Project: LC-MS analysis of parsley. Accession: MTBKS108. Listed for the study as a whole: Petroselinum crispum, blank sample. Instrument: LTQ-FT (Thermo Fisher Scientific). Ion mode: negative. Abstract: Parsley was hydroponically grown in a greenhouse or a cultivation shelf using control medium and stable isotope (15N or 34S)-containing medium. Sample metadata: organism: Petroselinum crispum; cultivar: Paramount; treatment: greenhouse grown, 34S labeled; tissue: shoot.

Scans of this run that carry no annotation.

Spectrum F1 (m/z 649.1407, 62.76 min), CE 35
319.320 2
387.154 5
389.020 3
443.484 3
513.382 9
518.543 5
562.091 5
576.553 6
587.393 8
588.371 4
603.434 4
604.668 19
605.355 64
606.225 100
608.264 6
617.298 42
618.587 21
619.292 7
628.008 5
631.707 14
632.435 6
633.820 6

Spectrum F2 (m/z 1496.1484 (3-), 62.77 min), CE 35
1343.469 27
1367.239 23
1383.489 29
1405.825 39
1408.974 27
1413.292 22
1450.465 40
1451.465 35
1477.177 100

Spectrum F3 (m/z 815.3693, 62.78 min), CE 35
331.297 14
466.432 7
540.371 8
545.168 7
547.151 13
587.570 9
604.792 8
609.329 9
623.473 14
641.344 19
681.378 12
699.247 12
727.504 15
737.165 10
747.487 8
751.282 13
771.007 50
773.046 12
779.238 30
785.486 17
792.568 12
797.354 100

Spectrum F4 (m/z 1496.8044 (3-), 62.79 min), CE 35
537.514 29
770.378 14
1043.519 65
1188.082 33
1376.628 24
1433.535 29
1469.523 24
1750.054 45
1766.494 40
1935.367 20
1996.995 100

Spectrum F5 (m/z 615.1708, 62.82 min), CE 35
235.051 12
278.923 6
307.110 13
349.121 11
389.327 20
413.008 4
422.233 4
425.226 9
427.317 50
449.159 6
451.089 13
469.139 95
471.169 100
509.293 16
513.143 11
553.217 39
571.345 34
583.180 4
585.470 11
587.215 5
595.473 4
597.164 45

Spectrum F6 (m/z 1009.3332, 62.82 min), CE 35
341.389 41
393.442 12
507.170 32
545.325 20
573.265 14
605.049 20
617.055 11
620.975 20
645.051 43
659.104 31
747.623 21
753.400 14
801.373 16
863.310 16
878.295 18
890.776 20
906.738 23
948.745 24
970.056 21
984.621 23
990.084 21
991.384 100

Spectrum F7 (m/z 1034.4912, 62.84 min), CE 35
308.135 9
349.319 4
376.081 7
545.322 3
639.286 3
699.515 15
743.369 6
761.155 7
768.438 4
838.826 4
843.518 7
888.627 10
905.500 11
916.051 4
954.353 29
968.675 6
972.410 72
980.451 10
990.185 9
998.329 97
1015.172 4
1016.299 100

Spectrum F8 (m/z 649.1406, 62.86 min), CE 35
602.828 3
605.262 100
617.344 10
630.223 4
631.081 6

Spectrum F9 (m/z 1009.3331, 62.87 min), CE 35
379.468 21
391.048 46
587.047 52
588.379 85
739.874 33
773.612 12
795.639 16
842.415 14
856.470 25
863.275 100
877.118 73
910.649 37
947.246 37
965.363 68
992.032 80

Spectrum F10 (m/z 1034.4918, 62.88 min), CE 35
375.822 7
699.404 18
704.744 8
725.504 13
743.519 5
761.032 7
843.015 6
869.391 10
870.190 4
905.434 22
922.122 3
928.582 9
941.047 3
954.475 36
959.010 6
972.286 100
972.964 5
980.441 9
988.358 5
990.274 6
998.389 75
1016.287 75

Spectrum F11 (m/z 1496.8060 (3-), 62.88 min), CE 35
883.593 74
986.709 27
1161.596 88
1165.106 33
1201.582 43
1251.431 47
1297.064 45
1367.455 28
1398.318 19
1438.193 43
1440.472 38
1447.379 100
1475.821 78
1926.348 69

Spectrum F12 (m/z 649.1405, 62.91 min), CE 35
605.166 100
605.770 2
617.366 13
630.437 3

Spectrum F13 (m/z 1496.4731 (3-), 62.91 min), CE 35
880.599 10
1186.379 8
1225.861 7
1279.737 9
1346.471 16
1434.063 16
1463.653 17
1464.688 23
1468.259 22
1469.586 100
1496.479 43
1810.151 6

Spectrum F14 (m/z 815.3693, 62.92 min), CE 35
357.436 16
587.283 52
607.118 20
623.513 39
639.550 15
641.264 16
671.595 17
681.381 27
697.343 19
707.336 17
715.436 17
725.492 28
735.539 26
736.747 23
737.618 27
753.534 55
754.965 39
757.682 15
765.647 21
767.142 26
771.233 95
797.495 100

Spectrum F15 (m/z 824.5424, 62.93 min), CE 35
489.251 3
532.224 3
587.172 4
663.549 4
722.513 3
764.974 29
765.592 100
779.462 20
803.129 4
816.524 5

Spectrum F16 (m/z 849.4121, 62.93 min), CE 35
277.078 18
399.077 16
541.338 28
545.181 28
547.091 46
564.279 16
573.703 20
617.348 19
649.175 50
663.245 18
677.452 20
721.200 17
723.233 37
724.255 35
731.569 50
803.679 62
805.110 60
811.575 32
822.256 24
827.167 76
830.231 27
831.048 100

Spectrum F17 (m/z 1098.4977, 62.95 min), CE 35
807.300 3
824.877 8
825.500 28
854.382 10
912.417 2
921.354 3
925.578 4
965.515 5
968.643 4
969.475 45
983.483 84
1005.374 10
1036.491 11
1054.339 6
1062.276 8
1080.272 100
1081.366 8

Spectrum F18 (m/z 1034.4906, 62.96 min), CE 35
351.227 7
376.329 8
473.179 17
486.494 5
587.197 8
627.189 4
681.436 4
744.303 4
855.486 3
885.174 6
906.402 12
908.363 4
924.664 9
955.423 20
972.393 20
973.465 100
980.566 6
981.365 5
991.398 19
999.408 42
1016.802 30
1017.413 84

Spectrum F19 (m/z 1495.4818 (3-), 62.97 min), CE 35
966.349 19
1043.441 24
1396.651 15
1422.218 100
1608.128 28

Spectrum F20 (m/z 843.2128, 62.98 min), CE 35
783.231 100
812.277 2

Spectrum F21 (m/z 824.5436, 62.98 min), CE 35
375.391 3
586.997 2
601.418 2
737.417 2
763.373 2
764.906 21
765.600 100
779.601 7
781.450 3
795.120 2
807.124 7

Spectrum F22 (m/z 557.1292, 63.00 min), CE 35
349.306 3
513.122 100
535.047 4
539.285 2

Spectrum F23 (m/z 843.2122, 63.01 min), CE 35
563.342 2
783.265 100

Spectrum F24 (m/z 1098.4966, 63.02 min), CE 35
477.997 6
722.297 2
824.839 10
825.513 38
854.513 10
911.911 2
943.508 2
965.237 12
969.293 35
982.649 5
983.472 95
1005.421 2
1036.514 5
1054.564 5
1062.938 3
1080.407 100
1081.537 4

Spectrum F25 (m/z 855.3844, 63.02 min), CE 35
289.275 35
331.251 19
491.183 45
513.124 22
526.438 18
544.988 23
563.225 57
585.064 38
605.223 39
673.436 50
698.418 27
709.501 24
723.501 28
726.938 28
757.378 19
809.352 27
811.292 72
813.398 98
817.403 22
823.557 100
832.672 59
837.431 83

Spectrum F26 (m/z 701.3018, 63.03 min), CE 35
465.437 2
557.318 100
599.414 80
611.353 2
639.344 14
654.472 2
655.567 3
657.200 5
683.252 4

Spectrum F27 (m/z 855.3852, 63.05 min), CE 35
284.971 17
411.258 13
513.024 22
545.459 32
548.299 31
586.681 8
599.231 12
623.369 18
635.434 27
693.558 31
709.406 22
726.387 9
733.669 9
773.326 14
789.758 8
795.498 25
809.355 24
811.307 100
813.439 21
823.377 24
832.880 11
837.285 27

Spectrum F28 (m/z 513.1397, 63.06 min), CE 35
163.014 53
186.961 3
261.022 2
292.212 2
349.159 100
366.925 5
419.767 3
425.387 3
427.388 3
450.098 4
452.122 2
467.420 10
469.157 44
470.421 3
495.303 8
495.932 4

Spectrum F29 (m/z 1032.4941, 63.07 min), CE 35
306.126 13
374.326 9
697.307 17
715.101 6
742.370 4
759.246 5
808.891 4
841.280 4
856.635 6
867.564 10
870.021 3
903.306 54
945.859 4
951.491 11
952.406 10
957.346 4
968.147 6
970.308 100
978.260 8
988.104 5
996.365 28
1014.359 93

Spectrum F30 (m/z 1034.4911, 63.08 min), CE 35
307.848 13
309.059 3
376.068 9
699.283 5
700.299 7
724.868 5
726.328 5
744.543 5
839.692 3
840.611 5
844.401 15
906.057 13
946.192 4
955.382 34
959.679 4
972.951 28
973.561 52
989.047 3
991.124 5
998.662 8
999.424 22
1017.262 100

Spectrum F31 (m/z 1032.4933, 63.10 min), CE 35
306.213 10
348.092 8
356.183 4
374.439 5
697.390 4
723.356 6
758.976 8
846.544 6
867.414 11
903.400 20
908.435 7
933.650 5
944.202 4
952.227 23
969.786 6
970.391 100
985.792 5
986.854 7
988.201 20
996.458 69
1013.979 24
1014.597 55

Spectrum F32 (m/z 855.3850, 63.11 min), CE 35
564.415 40
587.307 100
596.604 25
623.381 18
686.961 36
687.764 23
694.695 19
727.521 17
734.358 48
741.533 18
770.257 39
791.952 69
794.259 13
796.308 23
808.960 22
810.369 29
812.227 47
816.905 26
818.213 17
824.418 27
837.311 19
838.447 78

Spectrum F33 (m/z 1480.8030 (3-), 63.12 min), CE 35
1274.081 4
1453.637 13
1459.494 100
1911.427 9
1959.920 3

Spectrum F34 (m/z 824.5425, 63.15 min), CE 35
279.268 2
668.202 3
763.885 12
764.487 100
801.828 2

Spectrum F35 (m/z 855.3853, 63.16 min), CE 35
267.898 23
342.145 10
358.355 14
444.034 35
456.678 16
564.301 40
576.437 21
590.368 20
593.485 16
622.344 22
638.316 18
676.380 21
695.479 28
710.476 17
808.829 77
810.903 10
811.684 30
812.623 100
814.378 37
820.175 17
824.781 41
838.082 62

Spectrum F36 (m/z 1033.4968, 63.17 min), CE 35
306.058 14
307.226 6
347.947 8
701.250 8
703.743 7
724.453 4
823.468 7
896.884 5
904.351 25
909.680 4
953.253 15
958.236 5
970.697 20
971.466 69
972.277 5
979.429 6
985.816 10
989.694 6
997.367 48
1012.824 5
1013.473 5
1015.259 100

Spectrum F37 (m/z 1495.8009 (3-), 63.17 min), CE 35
720.556 11
1275.323 16
1325.231 7
1327.503 32
1396.357 28
1418.022 18
1437.653 6
1467.810 24
1474.328 100
1580.261 12
1837.507 9
1893.004 24
1961.319 20

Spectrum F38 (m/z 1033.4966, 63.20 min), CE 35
306.178 17
348.272 7
375.228 12
698.201 12
715.625 13
724.386 19
738.163 15
760.510 15
811.617 11
903.166 17
904.310 17
915.468 16
929.390 10
953.597 56
970.059 9
971.451 100
979.500 26
989.392 13
996.692 41
997.445 85
1014.678 17
1015.388 97

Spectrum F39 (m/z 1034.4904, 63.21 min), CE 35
308.228 15
309.901 6
358.023 6
416.194 6
420.117 8
486.142 6
546.129 9
713.519 6
762.154 7
763.326 16
860.300 7
900.224 8
907.351 17
949.523 10
956.550 46
974.456 43
982.115 8
1000.247 52
1006.028 21
1013.647 6
1016.412 13
1018.359 100

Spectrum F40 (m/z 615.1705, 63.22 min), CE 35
307.297 4
349.226 12
407.227 4
425.077 11
427.190 54
451.132 14
461.284 4
469.232 87
471.213 100
490.216 4
509.250 18
513.154 14
515.449 7
530.741 4
539.110 5
553.299 11
554.305 7
569.208 20
571.192 32
579.261 8
597.253 34
597.908 5

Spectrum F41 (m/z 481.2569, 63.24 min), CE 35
153.041 12
227.050 5
245.007 100
253.179 18
281.002 2
435.032 3
463.203 2

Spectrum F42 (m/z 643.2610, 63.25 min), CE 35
545.210 10
567.366 2
580.392 2
597.291 4
599.213 100
601.277 4
611.048 4
625.261 7

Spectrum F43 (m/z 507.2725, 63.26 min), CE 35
153.001 3
227.080 2
279.307 100
346.160 4
415.242 4
461.321 3

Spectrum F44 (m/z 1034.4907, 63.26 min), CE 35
289.833 8
308.042 14
309.127 19
376.111 12
474.105 7
693.280 7
701.415 9
814.773 6
860.132 15
860.801 7
906.687 8
907.692 6
938.460 7
952.506 15
956.306 14
961.831 11
974.311 87
982.074 9
992.407 9
999.653 25
1000.478 53
1018.408 100

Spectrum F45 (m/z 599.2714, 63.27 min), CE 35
267.205 4
296.913 9
311.248 6
313.039 7
323.157 6
407.270 11
419.080 6
438.200 5
451.362 4
455.186 7
507.559 8
511.334 7
519.411 6
539.351 4
541.261 4
545.131 5
547.304 11
549.209 3
555.203 100
561.026 5
563.175 29
581.268 56

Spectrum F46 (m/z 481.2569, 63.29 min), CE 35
152.903 16
226.935 6
245.142 100
253.244 16
331.045 2

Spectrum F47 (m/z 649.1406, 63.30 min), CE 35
299.336 5
425.121 2
456.494 3
545.591 3
574.277 5
587.378 2
590.550 2
603.591 4
604.220 5
606.143 100
613.436 3
617.399 16
618.366 5
620.431 4
622.092 3
625.096 3
631.463 6
640.812 8
642.900 3

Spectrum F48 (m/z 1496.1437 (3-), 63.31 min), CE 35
782.132 100
1459.348 26

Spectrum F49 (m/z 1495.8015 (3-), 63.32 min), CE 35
798.538 61
1206.178 100
1333.200 15
1391.036 34
1458.870 16
1460.048 62
1831.045 30

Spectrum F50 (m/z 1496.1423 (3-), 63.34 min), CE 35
1257.327 27
1319.536 18
1415.505 15
1426.860 37
1433.453 40
1447.962 100
1455.747 54
1459.399 12
1464.584 14
1474.784 9
1830.499 35

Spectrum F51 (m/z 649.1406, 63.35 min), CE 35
453.655 13
494.198 2
500.066 2
541.406 2
547.169 3
550.544 2
557.643 4
573.105 5
579.403 4
591.971 2
603.288 12
604.231 7
605.471 10
606.284 100
608.294 3
609.221 2
617.193 6
631.615 7
632.321 2

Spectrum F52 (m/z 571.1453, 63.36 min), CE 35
186.918 3
254.109 2
307.164 4
375.219 5
391.476 3
427.238 8
452.985 6
471.154 100
473.236 3
495.138 20
524.137 4
525.003 2
527.123 17
539.136 56
553.351 5

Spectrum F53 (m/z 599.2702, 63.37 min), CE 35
172.965 6
241.061 4
277.211 5
311.201 7
313.222 15
339.054 4
402.008 4
403.194 3
407.185 5
438.203 5
475.081 5
507.204 4
512.173 4
513.171 5
537.300 8
553.351 6
555.248 100
563.074 40
568.687 4
570.496 4
579.197 10
581.292 42

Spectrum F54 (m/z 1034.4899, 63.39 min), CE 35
306.098 20
307.022 9
308.148 100
376.159 8
639.146 5
699.458 8
724.882 5
725.634 4
761.199 6
843.436 4
869.486 3
904.520 9
905.361 21
953.292 4
954.323 17
971.277 24
972.329 92
980.428 16
997.339 11
998.358 43
1015.572 41
1016.385 91

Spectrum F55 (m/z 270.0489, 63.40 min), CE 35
107.068 4
149.050 34
150.055 9
151.048 17
159.017 4
170.085 2
181.174 12
181.927 5
182.992 16
184.154 4
185.119 3
197.139 9
198.137 3
201.143 23
202.182 11
224.064 8
225.078 100
226.144 39
227.147 17
228.064 5
242.036 4
251.123 6

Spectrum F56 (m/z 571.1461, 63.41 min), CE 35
187.049 3
306.271 2
307.125 7
375.115 3
407.282 5
427.164 13
453.227 8
471.187 100
495.233 22
501.376 4
526.680 8
527.304 11
539.115 77
542.577 3
552.697 3
553.390 4

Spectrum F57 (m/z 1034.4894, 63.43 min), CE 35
306.026 15
307.141 6
308.107 100
376.212 7
699.201 7
725.567 2
761.430 2
869.464 3
904.487 4
905.418 18
941.334 3
953.720 6
954.473 11
959.279 3
971.659 21
972.479 55
980.260 4
997.227 6
998.441 41
1015.446 29
1016.449 93

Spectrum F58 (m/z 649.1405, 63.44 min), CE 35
587.558 3
605.142 100
616.284 2
617.090 3
631.405 3

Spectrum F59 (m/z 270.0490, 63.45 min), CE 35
116.989 3
148.970 33
150.029 7
151.061 18
152.060 3
159.015 5
180.062 3
181.082 13
182.017 4
183.052 11
184.136 5
196.101 3
196.998 8
198.092 3
201.059 24
202.133 8
224.989 100
226.062 39
227.080 15
227.968 5
240.956 6
251.167 3

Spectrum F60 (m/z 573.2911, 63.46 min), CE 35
275.120 2
291.329 67
447.519 2
472.982 3
527.108 100
529.081 5
541.125 4
555.318 5

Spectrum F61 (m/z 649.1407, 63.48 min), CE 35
572.293 3
577.345 2
602.418 3
603.473 4
605.228 100
612.881 2
617.427 2
630.236 3
631.237 5

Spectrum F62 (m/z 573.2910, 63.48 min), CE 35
253.019 3
291.275 79
473.272 4
483.347 2
526.621 7
527.226 100
529.154 4
554.308 3
555.364 5

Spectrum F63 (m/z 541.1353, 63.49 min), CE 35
453.092 4
481.205 3
495.205 29
497.167 100
523.369 3
